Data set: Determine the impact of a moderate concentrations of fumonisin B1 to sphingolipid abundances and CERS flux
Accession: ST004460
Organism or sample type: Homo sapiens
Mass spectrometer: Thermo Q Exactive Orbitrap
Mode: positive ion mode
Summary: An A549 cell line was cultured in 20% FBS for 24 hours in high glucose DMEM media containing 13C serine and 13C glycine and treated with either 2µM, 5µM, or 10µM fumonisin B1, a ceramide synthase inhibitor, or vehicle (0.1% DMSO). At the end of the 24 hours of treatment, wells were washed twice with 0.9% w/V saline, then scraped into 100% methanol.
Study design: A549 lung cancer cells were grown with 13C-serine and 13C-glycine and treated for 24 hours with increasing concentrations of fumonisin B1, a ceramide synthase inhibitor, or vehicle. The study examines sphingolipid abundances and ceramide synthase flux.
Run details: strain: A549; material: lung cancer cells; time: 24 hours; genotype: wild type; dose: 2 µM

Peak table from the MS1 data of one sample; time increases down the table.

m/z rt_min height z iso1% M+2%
1034.758 8.21 5.8e5 1 57 19
526.395 8.21 4.1e5 2 49 -
447.349 8.21 2.6e5 2 34 -
490.460 8.21 2.4e5 1 26 -
598.490 8.22 8.3e5 1 31 6
536.318 8.24 3.8e5 1 27 -
341.305 8.24 3.0e5 1 20 -
506.314 8.24 2.5e5 1 22 -
482.325 8.25 1.8e6 1 30 -
484.332 8.25 8.7e5 1 21 -
504.307 8.25 5.3e5 1 28 -
407.389 8.25 3.2e5 1 30 -
526.289 8.25 3.0e5 1 27 -
447.382 8.26 1.3e6 1 29 4
425.399 8.26 4.7e5 1 32 -
680.451 8.26 3.8e5 1 40 11
442.426 8.26 2.9e5 1 28 -
364.342 8.27 4.8e5 1 19 -
990.732 8.28 7.5e5 1 51 17
504.383 8.28 3.6e5 2 45 -
461.397 8.28 3.5e5 1 28 -
347.316 8.28 3.3e5 1 17 19
369.298 8.28 2.6e5 1 24 -
832.638 8.28 1.8e6 1 42 11
353.267 8.29 1.7e6 1 19 -
331.285 8.29 1.0e6 1 21 -
313.274 8.30 7.9e5 1 18 -
348.311 8.30 3.6e5 1 18 -
586.315 8.30 2.5e5 1 30 -
554.464 8.32 7.1e5 1 33 -
946.706 8.33 1.3e6 1 48 14
436.356 8.33 1.9e5 - - -
550.388 8.34 9.5e5 1 32 6
482.370 8.34 2.9e5 2 51 -
311.295 8.35 3.3e5 1 22 -
747.535 8.36 1.7e5 2 78 -
327.290 8.38 2.9e5 1 20 -
902.680 8.39 1.7e6 1 49 15
543.419 8.39 1.0e6 1 30 -
325.272 8.39 2.3e5 1 21 -
